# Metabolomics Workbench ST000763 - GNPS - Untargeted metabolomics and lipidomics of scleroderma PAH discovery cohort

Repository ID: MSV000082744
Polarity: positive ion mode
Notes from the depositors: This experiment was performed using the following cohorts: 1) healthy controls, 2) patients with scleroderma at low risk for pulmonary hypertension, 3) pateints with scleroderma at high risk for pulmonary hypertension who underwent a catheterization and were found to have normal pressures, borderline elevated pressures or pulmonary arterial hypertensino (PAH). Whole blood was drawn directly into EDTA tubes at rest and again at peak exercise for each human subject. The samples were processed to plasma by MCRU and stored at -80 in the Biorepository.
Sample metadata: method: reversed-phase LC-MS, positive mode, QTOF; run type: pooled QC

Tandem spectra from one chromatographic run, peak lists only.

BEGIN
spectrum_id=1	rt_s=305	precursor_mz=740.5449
#m/z (Th)	Relative
184.0730	17
359.2604	14
364.2640	13
514.4570	10
599.4955	9
616.3947	13
617.4146	25
638.4274	10
638.4556	25
639.4567	13
680.5516	11
681.4401	10
682.5801	10
697.5264	100
698.5293	78
699.5457	14
709.5286	12
722.5132	52
END

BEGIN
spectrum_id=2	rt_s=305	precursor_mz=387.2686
#m/z (Th)	Relative
162.9481	21
173.1284	7
215.1392	3
222.0212	8
236.2346	12
264.2695	3
286.1757	7
327.0817	18
328.1855	6
348.2442	46
348.7473	7
357.2508	100
357.7524	11
370.1987	10
END

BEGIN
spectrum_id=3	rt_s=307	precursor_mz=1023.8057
#m/z (Th)	Relative
184.0732	9
514.4564	3
518.4980	3
519.4893	3
638.4438	5
675.5425	70
686.5247	3
697.5245	50
1005.6497	5
1023.7977	100
END

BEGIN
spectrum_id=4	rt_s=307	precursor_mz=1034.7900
#m/z (Th)	Relative
514.4663	3
638.4529	15
697.5266	100
1034.7921	75
END

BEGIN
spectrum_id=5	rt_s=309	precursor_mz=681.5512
#m/z (Th)	Relative
468.4756	1
474.4679	1
498.4864	12
509.1818	2
565.2480	1
621.3116	7
622.4791	29
681.5533	100
END

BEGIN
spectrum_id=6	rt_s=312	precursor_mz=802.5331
#m/z (Th)	Relative
184.0735	28
740.5063	6
784.5844	100
END

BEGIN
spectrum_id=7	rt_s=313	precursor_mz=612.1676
#m/z (Th)	Relative
207.0322	15
223.0645	26
266.9989	7
281.0510	100
297.0836	54
299.0614	9
355.0711	88
371.1053	6
373.0810	8
595.1371	25
612.1644	90
END

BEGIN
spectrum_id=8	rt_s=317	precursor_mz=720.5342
#m/z (Th)	Relative
500.4836	3
518.4951	3
621.3470	100
720.5311	41
END

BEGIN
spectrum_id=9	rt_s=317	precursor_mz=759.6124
#m/z (Th)	Relative
184.0736	27
701.5598	100
END

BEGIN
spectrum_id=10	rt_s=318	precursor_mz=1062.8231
#m/z (Th)	Relative
184.0718	11
540.4760	3
664.4670	10
665.4661	2
700.4767	3
700.5215	3
701.5632	61
723.5434	68
724.5440	15
725.5456	4
1004.6238	2
1042.0131	4
1059.4091	3
1062.8112	100
END

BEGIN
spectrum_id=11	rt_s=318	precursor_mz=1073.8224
#m/z (Th)	Relative
664.4644	10
723.5400	100
724.5425	5
1073.8169	78
END

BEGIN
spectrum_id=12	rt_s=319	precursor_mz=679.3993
#m/z (Th)	Relative
59.0635	5
184.0729	10
185.0766	2
621.3508	5
679.3951	100
END

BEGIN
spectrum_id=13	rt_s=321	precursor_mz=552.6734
#m/z (Th)	Relative
59.0628	18
88.1120	1
100.1140	2
262.2602	2
280.2642	2
453.3385	2
470.3596	3
489.4007	2
489.4735	2
499.4455	4
499.4732	2
517.4590	5
517.4922	5
517.5095	2
534.4868	3
535.4769	4
535.5170	4
552.6752	100
END

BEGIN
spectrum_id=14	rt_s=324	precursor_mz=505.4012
#m/z (Th)	Relative
59.0623	77
470.3792	8
505.4018	100
END

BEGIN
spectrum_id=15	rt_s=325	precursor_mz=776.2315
#m/z (Th)	Relative
207.0323	3
221.0846	2
223.0636	10
266.9994	9
281.0518	26
297.0832	10
341.0185	22
355.0711	57
371.1025	62
389.1131	5
415.0371	5
429.0901	33
445.1217	35
503.1088	25
519.1392	10
741.1965	26
776.2338	100
END

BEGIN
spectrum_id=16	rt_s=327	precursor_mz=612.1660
#m/z (Th)	Relative
73.0508	2
207.0311	14
223.0632	23
266.9986	10
281.0515	57
297.0843	35
299.0627	3
307.1069	2
355.0698	65
371.0975	8
371.1126	2
373.0850	4
487.0570	10
499.0950	5
505.0920	5
539.2874	6
595.1339	34
612.1671	100
END

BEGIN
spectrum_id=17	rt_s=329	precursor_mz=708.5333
#m/z (Th)	Relative
88.1125	2
184.0753	2
280.2630	1
455.7864	1
455.7973	1
488.4789	5
506.4960	6
525.4920	2
593.5016	2
649.5075	2
668.4429	1
679.0011	6
689.5702	1
690.5626	2
691.3724	1
705.5170	1
706.2581	2
708.5318	100
END

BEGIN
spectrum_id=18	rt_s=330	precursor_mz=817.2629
#m/z (Th)	Relative
59.0619	5
179.1096	11
184.0763	5
219.1733	47
424.2314	7
642.4076	4
688.4066	26
689.5559	6
730.5451	19
744.4515	8
758.4495	14
758.5623	6
759.5813	38
777.5104	7
786.4883	7
800.4977	15
800.5284	33
817.2596	100
END

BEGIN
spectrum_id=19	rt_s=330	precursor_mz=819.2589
#m/z (Th)	Relative
59.0649	18
59.0758	9
184.0715	30
199.1331	9
219.1739	9
616.1581	11
616.1679	17
711.5484	6
732.5309	17
757.5131	8
760.4390	72
761.5604	13
761.6019	38
774.5698	26
788.9938	13
802.5087	4
802.5295	28
819.2543	100
END

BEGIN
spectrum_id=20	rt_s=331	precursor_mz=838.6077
#m/z (Th)	Relative
184.0739	11
780.5541	100
838.6083	32
END

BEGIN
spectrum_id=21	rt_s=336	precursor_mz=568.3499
#m/z (Th)	Relative
327.0748	5
383.1422	11
439.2033	42
495.2655	41
551.3270	100
568.3550	15
END

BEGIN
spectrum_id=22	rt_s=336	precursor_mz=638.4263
#m/z (Th)	Relative
88.1138	6
335.1773	4
453.1177	4
509.1841	17
565.2487	16
621.3121	100
638.4326	33
END

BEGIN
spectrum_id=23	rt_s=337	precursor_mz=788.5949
#m/z (Th)	Relative
184.0733	14
730.5377	100
788.5930	32
END

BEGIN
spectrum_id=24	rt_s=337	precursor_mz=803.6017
#m/z (Th)	Relative
219.1747	100
220.1782	87
221.1809	25
620.4747	4
730.4658	6
744.4649	5
786.5342	41
END

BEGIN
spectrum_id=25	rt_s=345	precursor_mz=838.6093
#m/z (Th)	Relative
184.0729	11
780.5538	100
838.6053	24
END

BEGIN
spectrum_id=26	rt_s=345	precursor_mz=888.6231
#m/z (Th)	Relative
184.0736	9
628.5387	15
830.5692	100
888.6231	27
END

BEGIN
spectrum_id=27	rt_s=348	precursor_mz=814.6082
#m/z (Th)	Relative
184.0721	14
756.5533	100
814.6011	34
END

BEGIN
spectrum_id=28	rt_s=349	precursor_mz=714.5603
#m/z (Th)	Relative
184.0729	30
542.4890	15
573.4889	32
666.4827	29
703.5745	100
704.5844	4
END

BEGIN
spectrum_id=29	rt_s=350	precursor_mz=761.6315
#m/z (Th)	Relative
184.0735	24
703.5743	100
END

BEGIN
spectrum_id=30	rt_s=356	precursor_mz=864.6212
#m/z (Th)	Relative
184.0735	10
806.5712	100
864.6238	29
END

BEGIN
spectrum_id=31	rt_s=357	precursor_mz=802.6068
#m/z (Th)	Relative
184.0730	20
219.1747	10
220.1778	5
619.4689	23
743.4624	26
744.5558	100
END

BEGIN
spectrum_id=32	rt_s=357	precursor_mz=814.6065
#m/z (Th)	Relative
184.0735	14
628.5373	4
629.5425	15
673.5208	3
756.5540	100
END

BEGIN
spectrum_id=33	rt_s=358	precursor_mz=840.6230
#m/z (Th)	Relative
184.0734	11
782.5707	100
840.6194	29
END

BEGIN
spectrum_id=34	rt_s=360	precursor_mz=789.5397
#m/z (Th)	Relative
184.0742	61
185.0752	13
600.5140	17
603.5298	42
604.5383	100
606.5201	12
648.5262	88
692.4819	6
706.5563	9
729.5386	11
730.5198	14
730.5860	10
731.5359	17
731.5977	98
751.5666	11
751.5981	9
759.5618	17
772.5341	5
END

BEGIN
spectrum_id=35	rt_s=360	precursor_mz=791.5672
#m/z (Th)	Relative
184.0727	11
185.0758	2
369.3518	5
370.3557	5
404.3951	1
606.5396	1
608.4700	2
649.5273	1
650.5231	10
732.4583	2
732.5609	2
733.5566	29
778.5189	2
778.5449	3
782.5656	8
783.5756	9
789.0449	1
791.5640	100
END

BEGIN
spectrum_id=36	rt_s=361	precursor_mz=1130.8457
#m/z (Th)	Relative
692.4932	3
703.5793	3
725.5266	4
726.5510	10
727.5502	6
728.5401	7
729.5880	5
751.5690	33
752.5710	12
752.5981	5
753.5728	4
754.5266	4
754.5985	2
780.5543	5
804.5431	2
805.5462	5
806.5742	6
1130.8326	100
END

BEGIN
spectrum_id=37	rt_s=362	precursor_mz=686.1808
#m/z (Th)	Relative
207.0315	4
223.0624	12
266.9996	5
281.0511	26
297.0808	9
341.0200	4
355.0708	60
371.1035	33
373.0831	5
429.0897	12
447.1027	2
669.1539	4
686.1833	100
END

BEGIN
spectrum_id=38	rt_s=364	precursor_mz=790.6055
#m/z (Th)	Relative
184.0738	21
649.5162	4
732.5548	100
END

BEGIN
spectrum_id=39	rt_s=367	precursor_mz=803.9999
#m/z (Th)	Relative
124.9986	4
184.0732	100
185.0749	12
621.4908	5
745.4873	8
782.5726	77
783.5726	93
784.5765	50
END

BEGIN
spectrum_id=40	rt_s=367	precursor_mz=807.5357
#m/z (Th)	Relative
86.0983	4
125.0003	9
184.0730	100
185.0755	39
497.3430	3
804.9950	18
END

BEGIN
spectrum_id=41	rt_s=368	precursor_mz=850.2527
#m/z (Th)	Relative
184.0735	4
223.0626	2
266.9999	3
281.0499	9
297.0833	3
341.0165	8
355.0707	31
371.1014	23
415.0331	2
429.0871	13
445.1218	15
503.1038	4
519.1422	2
577.1258	5
593.1642	2
806.5806	2
815.2075	11
850.2482	100
END

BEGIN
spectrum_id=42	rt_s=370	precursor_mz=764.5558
#m/z (Th)	Relative
184.0737	3
579.5345	23
623.5030	100
END

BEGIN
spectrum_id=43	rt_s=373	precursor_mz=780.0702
#m/z (Th)	Relative
184.0737	43
185.0764	5
597.4858	11
721.4782	15
758.5701	70
759.5726	100
760.5770	52
END

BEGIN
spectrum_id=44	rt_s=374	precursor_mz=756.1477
#m/z (Th)	Relative
184.0715	100
185.0797	8
END

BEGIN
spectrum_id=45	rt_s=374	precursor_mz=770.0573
#m/z (Th)	Relative
146.9829	3
184.0738	36
502.3323	5
575.5000	3
576.5126	4
579.5298	8
580.5388	97
581.5424	12
597.4850	12
598.4845	9
721.4816	17
722.4866	12
752.5502	7
758.5712	100
759.5763	84
770.0664	26
END

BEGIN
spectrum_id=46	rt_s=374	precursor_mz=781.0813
#m/z (Th)	Relative
146.9845	16
184.0739	47
185.0787	7
465.2206	6
575.4897	11
575.5151	13
576.5100	5
597.4845	100
598.4905	28
721.4798	90
722.4866	36
758.5366	13
758.5710	19
759.5731	9
760.5457	5
760.5739	13
761.5811	25
762.5834	15
END

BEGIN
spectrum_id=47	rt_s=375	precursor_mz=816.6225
#m/z (Th)	Relative
184.0735	14
758.5710	100
816.6199	25
END

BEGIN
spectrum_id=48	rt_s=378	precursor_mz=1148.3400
#m/z (Th)	Relative
184.0736	6
597.4838	3
721.4792	8
758.5685	66
759.5644	6
780.5456	100
1148.3324	49
END

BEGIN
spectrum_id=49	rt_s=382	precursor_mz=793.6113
#m/z (Th)	Relative
184.0738	64
185.0770	10
186.0780	3
608.5601	3
652.5311	6
780.5593	6
784.5869	100
785.5914	98
END

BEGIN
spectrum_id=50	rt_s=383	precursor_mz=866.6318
#m/z (Th)	Relative
184.0726	12
808.5865	100
866.6269	35
END

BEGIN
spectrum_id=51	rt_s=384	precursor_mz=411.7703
#m/z (Th)	Relative
86.0977	3
163.0161	3
295.1995	3
319.1952	100
321.2094	19
345.2105	26
411.7696	42
END

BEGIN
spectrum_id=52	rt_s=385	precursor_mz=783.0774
#m/z (Th)	Relative
125.0002	3
184.0737	100
185.0770	4
758.5688	5
759.5729	5
780.5527	6
781.5544	6
END

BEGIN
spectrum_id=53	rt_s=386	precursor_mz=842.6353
#m/z (Th)	Relative
184.0735	11
784.5858	100
842.6367	24
END

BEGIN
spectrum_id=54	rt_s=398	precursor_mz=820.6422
#m/z (Th)	Relative
184.0736	99
185.0769	17
186.0787	6
637.5112	4
761.5892	15
762.5910	100
782.5683	4
END

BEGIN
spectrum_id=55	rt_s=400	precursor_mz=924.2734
#m/z (Th)	Relative
221.0826	1
223.0647	2
266.9998	3
281.0517	6
297.0823	2
341.0195	7
355.0709	24
371.1019	21
415.0395	1
429.0903	22
445.1187	14
503.1077	3
519.1295	2
651.1470	1
667.1805	2
889.2308	12
921.3320	1
924.2705	100
END

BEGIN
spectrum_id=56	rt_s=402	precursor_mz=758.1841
#m/z (Th)	Relative
184.0739	100
185.0766	4
END

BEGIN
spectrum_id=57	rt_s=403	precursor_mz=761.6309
#m/z (Th)	Relative
86.0988	5
125.0007	11
184.0734	100
184.8565	4
184.9625	6
185.0757	39
496.3405	3
497.3433	4
759.1576	17
END

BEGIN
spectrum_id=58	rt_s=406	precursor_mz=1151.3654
#m/z (Th)	Relative
184.0736	7
599.4906	4
723.4918	7
760.5845	95
761.5831	6
761.6132	3
782.5664	100
783.5811	6
1151.3569	69
END

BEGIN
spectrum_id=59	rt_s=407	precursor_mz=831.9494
#m/z (Th)	Relative
184.0729	97
185.0717	3
186.0756	4
341.3065	4
648.5719	19
649.5232	26
744.5884	4
748.5825	8
772.5640	16
773.4824	5
773.5137	21
773.6032	5
786.5909	6
786.6157	4
810.5988	100
811.6030	100
812.6046	43
END

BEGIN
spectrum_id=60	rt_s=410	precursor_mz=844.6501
#m/z (Th)	Relative
184.0740	15
786.6025	100
844.6409	37
END
